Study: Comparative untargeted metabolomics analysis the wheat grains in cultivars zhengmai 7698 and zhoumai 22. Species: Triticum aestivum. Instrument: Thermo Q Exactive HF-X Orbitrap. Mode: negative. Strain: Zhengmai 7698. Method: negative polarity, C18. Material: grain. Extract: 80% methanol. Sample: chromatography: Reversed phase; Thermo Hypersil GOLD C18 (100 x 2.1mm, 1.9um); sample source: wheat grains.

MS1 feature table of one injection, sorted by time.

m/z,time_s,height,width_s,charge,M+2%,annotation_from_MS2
521.334,358,1.6e7,7,1,-,
137.023,358,9.6e6,5,-,-,
339.008,358,8.5e6,38,-,-,
308.998,360,1.2e7,28,-,-,
517.302,360,1.1e7,21,-,-,
145.086,360,9.9e6,4,-,-,
665.376,360,9.3e6,9,1,-,
561.328,360,1.0e7,11,1,-,
373.011,360,9.5e6,35,-,-,
663.360,361,9.3e6,10,1,-,
296.997,362,1.0e7,26,-,-,
547.349,363,1.4e7,6,1,-,C28H51O10-
307.119,363,1.5e7,5,1,-,
264.991,363,1.3e7,15,-,-,
341.004,363,1.1e7,38,-,-,
371.244,364,1.2e7,14,1,-,
325.202,367,1.2e7,9,1,-,
223.097,368,1.0e7,4,-,-,
112.984,370,3.5e7,18,-,-,
268.983,370,1.4e7,4,-,-,
327.218,373,3.8e7,13,1,-,
179.071,373,1.2e7,4,-,-,
356.998,373,8.9e6,33,-,-,
256.985,374,8.9e6,7,-,-,
373.260,374,2.1e7,12,1,-,
215.128,374,9.9e6,5,-,-,C11H19O4-
112.984,376,3.6e7,2,-,-,
405.286,376,2.1e7,5,1,-,
331.249,377,3.7e7,4,1,-,
503.323,377,2.5e7,6,1,-,
403.270,377,1.0e7,7,1,-,
501.307,378,3.0e7,8,1,-,
242.176,378,1.5e7,4,1,-,
227.129,380,8.7e6,5,-,-,
289.106,380,1.7e7,4,1,-,
243.100,380,1.1e7,4,-,-,
329.233,381,5.4e7,7,1,-,
357.265,383,3.3e7,11,1,18,
305.176,383,2.3e7,4,1,-,
425.252,383,9.6e6,10,1,-,
374.245,383,1.2e8,4,1,3,
307.192,383,3.6e7,5,1,-,
420.251,383,1.9e7,3,1,-,
397.221,383,1.1e7,8,1,-,
375.179,383,1.0e7,5,1,-,
355.249,384,1.8e7,10,1,-,
431.171,384,1.8e7,4,1,-,
193.086,385,3.3e7,4,1,-,
207.102,385,2.9e7,4,1,-,C12H15O3-
287.223,385,1.7e7,5,1,-,
318.980,386,2.5e7,4,1,-,
362.970,386,9.5e6,3,-,-,
545.333,387,1.1e7,6,1,-,
239.129,388,1.1e7,5,1,-,
261.111,388,8.6e6,5,1,-,
112.984,388,4.1e7,16,-,-,
223.028,390,1.5e7,14,-,-,
309.171,396,1.7e7,4,1,-,
313.239,397,2.1e7,5,1,-,
309.207,397,5.7e7,5,1,3,
377.195,397,1.6e7,5,1,-,
236.105,398,8.5e6,4,-,-,
293.176,399,1.1e7,4,1,-,
112.984,400,4.2e7,6,-,-,
311.223,400,3.6e7,5,1,-,
379.210,400,9.7e6,5,1,-,
307.192,401,3.9e7,5,1,-,
375.179,401,8.8e6,5,1,-,
368.977,404,1.9e7,4,1,-,
263.165,405,1.6e7,4,1,-,
112.984,407,4.4e7,8,-,-,
285.126,410,1.4e7,4,1,-,
313.239,414,1.4e8,5,1,2,
381.226,414,3.9e7,5,1,3,
449.214,414,8.6e6,5,1,-,
194.082,416,3.1e7,4,1,-,C10H12NO3-
311.223,421,2.3e7,9,1,-,
418.974,423,1.6e7,4,1,-,
491.267,426,1.6e7,5,1,6,
112.984,427,4.4e7,14,-,-,
266.103,430,1.1e7,4,1,-,
313.239,431,4.8e7,4,1,2,
381.226,432,1.2e7,5,1,-,
112.984,434,4.4e7,7,-,-,
233.154,435,1.7e7,4,1,-,
174.955,435,4.4e7,181,-,-,
243.196,440,1.9e7,4,1,-,
112.984,440,4.3e7,8,-,-,
243.196,448,1.9e7,4,1,-,
347.223,450,1.5e7,4,1,3,
293.212,452,3.6e7,5,1,2,
361.200,452,1.3e7,6,1,-,
295.228,454,8.9e6,4,1,-,
221.154,455,1.0e7,4,1,-,
269.212,457,9.1e6,6,1,-,
110.975,459,1.2e7,123,-,-,
112.984,460,4.6e7,19,-,-,
165.040,462,1.6e7,4,1,7,
112.984,466,4.5e7,5,-,-,
112.984,470,4.1e7,3,-,-,
250.145,471,1.3e7,4,1,-,
295.228,472,1.3e8,5,1,2,
293.212,472,3.9e7,12,1,3,
363.215,472,4.1e7,5,1,3,
431.203,472,9.8e6,5,1,-,
271.228,474,2.6e7,5,1,2,
265.148,475,4.5e8,5,1,4,
333.135,475,4.6e7,5,1,4,
804.577,475,9.9e6,52,-,-,
401.123,475,8.8e6,5,1,-,
112.984,476,4.5e7,6,-,-,
110.975,476,1.2e7,3,-,-,
714.553,476,9.1e6,32,1,13,C40H77NO9 [M-H]-
619.422,478,1.3e7,22,1,10,
269.212,479,1.4e7,5,1,-,
311.223,485,9.6e6,5,1,-,
271.228,489,6.5e7,4,1,2,
112.984,489,5.0e7,7,-,-,
339.215,489,2.0e7,4,1,3,
285.244,489,9.0e6,10,-,-,
311.202,490,1.7e7,4,1,-,
378.918,494,1.2e7,146,-,-,
242.943,494,1.1e7,174,-,-,
310.931,494,9.7e6,151,-,-,
375.327,496,7.0e7,16,1,4,
421.332,498,1.1e7,16,-,-,
297.243,499,2.5e8,5,1,2,
365.231,499,7.3e7,5,1,3,
433.218,499,1.7e7,5,1,4,
501.206,499,1.1e7,5,1,-,
736.493,500,2.6e7,42,1,14,PE 36:5; C41H72NO8P [M-H]-
309.174,500,6.2e7,5,1,2,
311.169,504,1.9e7,8,1,4,
110.975,504,1.3e7,42,-,-,
112.984,505,5.3e7,9,-,-,
562.315,505,1.1e7,5,1,6,
223.028,506,1.5e7,5,-,-,
474.263,507,2.8e7,5,1,4,
279.163,507,2.1e7,5,1,4,
441.301,509,1.2e7,5,1,4,
112.984,509,4.9e7,6,-,-,
723.381,509,4.2e7,4,1,10,
677.376,509,3.2e7,4,1,9,
791.369,509,9.7e6,4,1,11,
559.312,510,1.4e7,5,1,6,
353.200,514,3.7e7,5,1,4,
112.984,516,5.0e7,11,-,-,
512.299,518,1.2e7,5,1,5,
562.315,519,7.4e7,5,1,6,
502.294,519,3.5e7,5,1,5,
505.257,519,1.6e7,5,1,4,
630.303,519,9.9e6,6,1,9,
723.382,520,1.7e8,5,1,10,
677.376,520,1.4e8,4,1,9,
791.369,520,3.8e7,5,1,11,
397.135,520,2.0e7,5,1,4,
859.356,520,1.4e7,5,1,12,
804.576,520,9.9e6,37,1,-,
769.503,520,9.8e6,54,-,-,PG 36:4; C42H75O10P [M-H]-
829.579,520,2.3e7,42,1,6,
397.226,521,1.9e7,5,1,4,
393.276,522,1.4e7,4,1,5,
269.212,522,8.8e6,5,1,-,
520.268,524,8.5e6,5,1,-,C24H44NO9P [M-H]-
476.278,525,7.8e7,5,1,4,
544.266,525,2.2e7,5,1,6,
649.344,525,8.7e6,6,1,10,
828.575,527,5.0e7,46,-,-,
561.328,529,5.8e7,4,1,6,
316.948,529,5.4e7,148,-,-,
384.935,529,3.4e7,134,1,-,
452.923,529,2.7e7,117,1,-,
520.910,529,2.4e7,94,1,-,
344.280,529,1.0e7,5,1,-,
588.898,529,1.8e7,91,-,-,
768.555,529,9.8e6,45,1,-,
656.885,532,1.1e7,63,-,-,
529.302,532,1.0e7,5,1,7,
595.289,535,3.7e7,5,1,-,
538.315,536,8.7e6,7,1,5,
564.331,537,2.1e8,5,1,6,
504.310,537,8.0e7,5,1,5,
632.318,537,2.8e7,6,1,8,C28H52NNaO11P-
700.306,537,1.3e7,6,1,7,
995.611,537,1.2e7,3,1,18,
476.278,538,5.2e8,7,1,4,
544.266,538,1.0e8,6,1,6,
612.253,538,3.1e7,6,1,-,
680.241,538,2.0e7,7,1,8,
748.228,538,1.1e7,8,1,9,
520.268,539,4.3e7,5,1,5,
325.184,539,2.1e7,9,1,5,
542.250,539,1.1e7,5,1,-,
279.233,539,1.3e8,6,1,2,
435.210,539,1.1e7,6,1,7,
561.328,540,2.4e8,5,1,6,
515.322,540,4.0e7,5,1,7,
490.294,540,1.8e7,5,1,7,
110.975,540,1.3e7,6,-,-,
629.316,540,8.8e6,5,1,10,
699.381,540,2.4e7,5,1,10,
653.376,540,2.0e7,5,1,9,
826.561,541,1.1e8,34,1,-,
766.540,541,2.4e7,32,-,-,
293.179,542,9.8e7,5,1,5,
507.273,542,6.4e7,5,1,5,
894.548,542,1.3e7,23,1,-,
575.260,542,9.6e6,6,1,7,
361.167,542,9.2e6,6,1,-,
579.284,543,1.0e7,6,1,7,
112.984,545,5.3e7,34,-,-,
452.278,545,1.8e7,4,1,4,
526.315,547,1.4e7,6,1,6,
271.228,547,1.1e7,5,1,-,
368.280,549,1.8e7,6,1,4,
768.293,549,1.7e7,9,1,-,
700.306,550,3.3e7,9,1,-,
1345.891,550,1.1e7,6,1,63,
767.543,550,1.1e7,34,-,-,
564.331,550,9.7e8,6,1,6,
504.310,550,5.2e8,6,1,5,
632.318,550,8.8e7,7,1,7,C28H52NNaO11P-
1083.663,550,5.7e7,5,1,19,
279.233,550,5.6e7,6,1,2,
1151.650,550,2.0e7,5,1,25,
1219.637,550,1.6e7,5,1,21,
554.302,551,9.3e6,6,1,36,
223.028,552,2.2e7,6,-,-,
110.975,552,1.5e7,2,-,-,
239.059,552,9.8e6,6,-,-,
595.289,552,7.9e7,6,1,8,
836.281,553,1.3e7,9,1,9,
770.615,554,1.6e7,14,1,15,
520.266,558,2.2e7,5,1,5,
399.275,558,1.4e7,5,1,4,
507.273,559,2.6e8,6,1,5,
452.278,559,1.5e8,5,1,4,
575.260,559,2.5e7,6,1,6,
110.975,559,4.3e7,10,1,6,
540.331,560,7.5e7,6,1,6,
480.309,560,3.1e7,6,1,4,
255.233,560,2.3e7,7,1,-,
821.543,560,2.1e7,14,1,-,
608.318,560,9.6e6,6,1,6,
714.508,561,4.4e7,25,1,12,PE 34:2; C39H74NO8P [M-H]-
537.328,561,2.2e7,5,1,7,
433.236,562,3.2e7,6,1,4,C21H38O7P-
445.369,563,3.3e7,10,1,6,
607.422,563,1.6e7,9,-,-,
271.228,567,9.3e7,5,1,1,
277.217,567,5.9e7,4,1,2,
339.215,567,2.1e7,5,1,2,
345.205,568,2.7e7,4,1,2,
112.984,569,5.3e7,14,-,-,
381.337,569,2.4e7,14,1,4,
483.273,570,3.2e7,6,1,5,
478.294,572,2.6e7,5,1,-,
555.284,573,1.2e7,6,1,5,
566.346,573,2.5e7,5,1,7,
506.325,573,9.1e6,5,1,7,
563.343,574,1.1e7,6,1,-,
744.294,575,1.6e7,8,1,9,
812.281,575,1.2e7,8,-,-,
110.975,575,1.1e7,2,-,-,
540.331,575,6.0e8,6,1,6,
480.310,575,3.2e8,5,1,5,
608.318,575,6.7e7,6,1,6,
255.233,575,3.0e7,6,1,2,
676.306,575,3.0e7,6,1,9,
1035.663,575,2.2e7,4,1,19,
1103.650,575,9.0e6,4,1,18,
880.268,575,8.7e6,8,1,-,
281.248,576,9.8e6,8,1,-,
337.205,576,1.1e7,6,1,-,
985.611,577,9.1e7,12,1,20,
939.606,577,4.5e7,12,1,18,
112.984,577,4.4e7,2,-,-,
339.200,577,1.8e7,6,1,4,
1053.598,577,1.0e7,16,1,20,
375.275,579,1.2e7,4,1,-,
571.289,583,7.6e7,6,1,6,LPI 16:0; C25H49O12P [M-H]-
639.277,583,9.0e6,5,1,6,
112.984,585,5.0e7,8,-,-,
253.217,589,7.3e7,5,1,2,
415.226,589,4.6e7,7,1,4,
566.347,589,7.2e7,7,1,7,
506.325,589,3.6e7,6,1,5,
392.317,589,2.5e7,4,1,3,
551.261,589,1.2e7,9,1,-,
441.301,589,1.0e7,4,1,-,
337.311,589,9.4e6,5,1,-,
426.301,589,8.5e6,4,1,-,
483.273,590,4.0e8,5,1,-,
375.275,590,1.7e8,5,1,3,
409.236,590,2.0e7,5,1,4,
255.233,590,1.9e7,6,1,-,
343.285,590,1.8e7,5,1,3,
770.616,590,1.6e7,8,1,17,
365.246,590,1.2e7,6,1,30,
311.259,590,1.2e7,4,1,-,
313.275,590,9.3e6,6,1,-,
110.975,591,6.6e7,2,1,-,
478.294,591,3.6e7,6,1,-,
828.575,591,1.8e7,9,-,-,
381.232,591,1.8e7,5,1,3,
1000.738,591,1.2e7,13,1,24,
473.328,591,9.8e6,5,1,-,
509.288,591,8.9e6,6,1,8,
455.317,591,1.4e7,5,1,-,
110.975,592,7.6e7,4,1,-,
285.243,593,1.7e7,5,1,-,
165.040,594,9.2e6,8,-,-,
241.217,595,4.8e7,4,1,-,
384.935,595,4.7e7,22,1,3,
452.923,595,4.1e7,22,1,4,
588.898,595,3.3e7,21,1,5,
656.885,595,2.0e7,21,1,-,
724.873,595,1.4e7,21,-,-,
115.920,595,9.7e6,26,-,-,
520.910,596,3.8e7,21,1,-,
485.283,596,2.3e8,6,1,6,
112.984,597,5.9e7,7,-,-,
619.170,598,1.5e7,9,1,7,
687.158,598,9.3e6,9,1,9,
551.183,599,2.5e7,8,1,6,
409.191,599,8.6e6,8,1,-,
279.233,599,1.2e9,5,1,2,
347.220,600,2.3e8,6,1,3,
581.455,600,5.6e7,4,1,9,
483.195,600,3.6e7,6,1,5,
649.443,600,3.1e7,5,1,10,
717.430,600,2.2e7,5,1,11,
325.238,600,1.7e7,5,1,3,
785.418,600,1.4e7,6,1,10,
799.558,600,1.3e7,12,1,18,
951.665,600,8.6e6,4,1,21,
415.208,600,5.5e7,6,1,3,
581.526,600,2.2e7,16,1,7,
441.301,601,2.4e7,5,1,-,
112.984,601,5.7e7,9,-,-,
597.305,604,1.4e7,6,1,6,LPI 18:1; C27H51O12P [M-H]-
714.509,606,7.8e7,31,1,-,
782.496,609,9.2e6,18,-,-,
112.984,610,5.8e7,9,-,-,
509.289,613,2.5e7,6,1,5,
621.438,613,2.1e7,11,1,-,
489.278,615,1.6e7,6,1,6,
283.110,615,1.1e7,6,1,-,
452.923,616,3.8e7,18,-,-,
520.910,616,3.4e7,17,1,-,
656.886,616,1.8e7,16,1,-,
724.873,616,1.2e7,15,1,5,
588.898,617,3.1e7,17,1,4,
112.984,619,5.9e7,3,-,-,
716.517,619,9.0e6,37,-,-,
738.509,619,6.5e7,15,1,-,
499.364,619,1.2e7,6,1,6,
299.259,619,1.2e7,5,1,-,
527.183,621,2.0e7,8,1,4,
391.208,622,3.2e7,6,1,3,
459.196,622,2.6e7,6,1,-,
601.443,622,1.5e7,5,1,10,
669.430,622,1.4e7,5,1,9,
419.353,622,1.1e7,5,1,5,
255.233,623,2.6e8,5,1,1,
323.220,623,1.5e8,5,1,2,
533.455,623,3.5e7,5,1,7,
115.920,623,1.1e7,9,-,-,
737.418,623,1.1e7,6,1,11,
431.389,624,6.0e7,9,1,5,
595.170,624,1.2e7,8,1,-,
345.280,625,9.6e6,5,1,-,
112.984,626,5.9e7,6,-,-,
391.226,626,3.6e7,6,1,3,
833.520,629,1.2e8,14,1,15,
112.984,629,5.7e7,2,-,-,
740.522,629,1.9e7,20,1,-,
901.507,629,1.3e7,13,1,17,
355.322,629,1.2e7,5,1,3,
712.493,629,9.2e6,25,1,-,
473.283,631,1.1e8,6,1,5,
112.984,631,5.7e7,9,-,-,
165.040,632,1.5e7,6,1,7,
149.009,632,8.5e6,7,-,-,
110.975,633,1.3e7,4,-,-,
568.362,633,1.0e7,8,1,7,
621.186,635,9.7e6,6,1,6,
281.249,636,1.7e8,8,1,2,
349.236,636,7.0e7,6,1,3,
417.224,636,1.9e7,5,1,3,
485.211,636,1.7e7,6,1,5,
553.199,636,1.6e7,6,1,5,
824.546,637,1.4e7,15,1,-,
112.984,640,5.8e7,3,-,-,
415.322,640,1.9e7,5,1,3,
112.984,641,5.8e7,4,-,-,
403.307,641,6.9e7,5,1,4,
110.975,641,2.8e7,12,-,-,
269.249,641,9.2e6,4,1,-,
112.984,646,5.6e7,2,-,-,
